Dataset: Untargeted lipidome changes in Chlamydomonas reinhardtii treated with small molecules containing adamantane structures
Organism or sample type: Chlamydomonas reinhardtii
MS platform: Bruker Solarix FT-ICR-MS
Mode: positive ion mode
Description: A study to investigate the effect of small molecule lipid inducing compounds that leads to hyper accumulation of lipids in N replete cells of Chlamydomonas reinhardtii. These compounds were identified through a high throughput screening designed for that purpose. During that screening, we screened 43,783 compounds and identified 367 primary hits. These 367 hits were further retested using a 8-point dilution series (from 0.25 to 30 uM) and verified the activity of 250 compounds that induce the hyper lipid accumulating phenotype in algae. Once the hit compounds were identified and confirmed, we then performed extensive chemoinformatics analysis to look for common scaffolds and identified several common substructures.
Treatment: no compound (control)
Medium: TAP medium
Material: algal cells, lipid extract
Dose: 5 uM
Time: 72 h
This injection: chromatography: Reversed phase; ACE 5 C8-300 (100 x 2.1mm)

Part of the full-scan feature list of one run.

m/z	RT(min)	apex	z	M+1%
379.254	25.54	1.3e7	2	56
758.540	25.55	4.4e8	-	-
183.151	25.55	2.8e7	-	-
252.875	25.55	1.4e7	-	-
244.189	25.56	4.4e7	3	45
818.630	25.56	2.6e7	-	-
379.303	25.56	2.3e7	-	-
733.624	25.58	2.6e7	-	-
759.480	25.58	2.5e7	-	-
758.567	25.59	1.2e8	-	-
244.529	25.59	3.1e7	-	-
706.515	25.59	2.3e7	1	37
759.546	25.61	1.3e8	1	24
379.791	25.61	1.4e7	-	-
252.877	25.61	1.2e7	3	30
790.588	25.62	5.3e7	-	-
817.632	25.63	4.5e7	-	-
817.606	25.65	1.1e8	1	45
871.506	25.65	2.6e7	1	56
183.144	25.65	1.9e7	-	-
733.531	25.66	2.1e9	1	6
732.464	25.66	3.1e8	1	41
366.797	25.66	9.1e7	-	-
732.657	25.66	7.2e7	-	-
366.812	25.66	6.8e7	-	-
244.538	25.66	6.1e7	-	-
244.531	25.66	5.4e7	-	-
1464.004	25.66	4.4e7	-	-
1465.063	25.66	3.6e7	1	51
244.545	25.66	2.2e7	-	-
732.690	25.66	1.3e7	-	-
731.528	25.67	1.2e7	-	-
791.569	25.67	1.2e7	-	-
734.564	25.68	4.3e7	-	-
732.527	25.69	5.2e9	-	-
366.279	25.69	4.7e8	2	41
366.295	25.69	2.5e8	-	-
366.310	25.69	1.9e8	-	-
244.203	25.69	1.8e8	-	-
366.263	25.69	1.6e8	2	43
244.196	25.69	1.4e8	-	-
244.189	25.69	7.0e7	3	39
244.211	25.69	5.9e7	-	-
183.152	25.69	4.3e7	-	-
183.155	25.69	2.9e7	-	-
183.148	25.69	2.3e7	-	-
817.452	25.69	1.6e7	-	-
183.159	25.69	1.6e7	-	-
817.530	25.69	1.6e7	-	-
733.661	25.70	2.2e7	-	-
735.549	25.70	1.7e7	1	20
183.402	25.70	1.5e7	-	-
366.774	25.72	3.0e7	-	-
366.759	25.72	1.4e7	-	-
790.586	25.73	5.3e7	1	41
733.341	25.73	2.6e7	-	-
733.433	25.73	2.5e7	-	-
366.749	25.73	1.9e7	-	-
366.317	25.74	2.1e7	-	-
926.554	25.74	1.3e7	-	-
244.517	25.74	1.2e7	-	-
732.378	25.75	6.2e7	-	-
817.578	25.75	3.1e7	-	-
183.156	25.75	2.7e7	-	-
366.273	25.76	7.1e7	-	-
366.258	25.76	2.7e7	-	-
733.566	25.77	1.8e8	-	-
244.521	25.77	2.2e7	-	-
244.541	25.78	1.2e7	-	-
732.430	25.79	5.8e7	-	-
790.551	25.79	1.9e7	1	49
183.159	25.79	1.4e7	-	-
732.484	25.80	9.4e7	-	-
183.155	25.80	2.4e7	-	-
735.519	25.83	1.2e7	-	-
732.564	25.85	3.2e8	-	-
758.551	25.85	4.8e7	-	-
817.618	25.85	3.9e7	-	-
183.153	25.85	2.0e7	-	-
871.518	25.85	2.0e7	-	-
758.516	25.86	6.5e7	-	-
244.206	25.86	4.3e7	-	-
817.576	25.87	3.5e7	1	54
758.576	25.87	2.9e7	1	42
244.198	25.88	7.5e7	-	-
366.285	25.88	6.8e7	-	-
183.141	25.88	3.0e7	-	-
244.182	25.88	2.6e7	-	-
183.145	25.88	1.8e7	-	-
366.240	25.88	1.5e7	-	-
183.138	25.88	1.4e7	-	-
366.296	25.89	7.2e7	-	-
183.147	25.89	2.0e7	-	-
244.191	25.90	5.6e7	-	-
758.464	25.90	1.8e7	1	50
244.177	25.90	1.7e7	-	-
817.516	25.90	1.2e7	1	55
732.534	25.95	4.8e8	-	-
871.541	25.96	1.9e7	-	-
818.625	25.96	1.3e7	-	-
